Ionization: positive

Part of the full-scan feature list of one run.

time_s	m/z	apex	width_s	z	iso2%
1012	587.516	3.5e1	10	-	-
1012	495.461	1.7e1	4	-	-
1012	401.294	1.4e1	3	-	-
1013	579.557	5.8e1	15	-	-
1013	690.666	5.5e1	8	-	-
1013	617.556	5.4e1	5	-	-
1013	572.513	3.2e1	3	-	-
1013	555.576	3.0e1	3	-	-
1013	518.460	2.9e1	3	-	-
1013	559.493	2.7e1	3	-	-
1013	742.702	2.5e1	7	-	-
1013	359.233	1.4e1	10	-	-
1013	265.962	7.2e1	18	-	-
1013	672.645	5.3e1	5	-	-
1013	628.580	4.8e1	7	-	-
1013	508.479	4.4e1	11	-	-
1013	523.494	4.0e1	13	-	-
1013	638.561	3.7e1	5	-	-
1013	544.478	3.0e1	12	-	-
1013	482.460	2.8e1	9	-	-
1013	530.830	2.3e1	5	-	-
1013	436.349	2.0e1	4	-	-
1013	516.446	1.9e1	6	-	-
1014	548.504	5.8e1	4	-	-
1014	688.655	5.8e1	12	-	-
1014	514.505	3.0e1	5	-	-
1014	313.229	1.8e1	4	-	-
1014	680.580	1.6e1	4	-	-
1014	731.720	1.5e1	4	-	-
1014	646.606	7.3e1	5	-	-
1014	512.504	5.5e1	6	-	-
1014	557.089	4.9e1	5	-	-
1014	564.186	4.7e1	4	-	-
1014	673.635	4.6e1	5	-	-
1014	589.542	4.3e1	7	-	-
1014	537.510	3.8e1	9	-	-
1014	556.575	3.7e1	10	-	-
1014	561.518	3.6e1	5	-	-
1014	547.497	3.3e1	6	-	-
1014	675.665	3.0e1	6	-	-
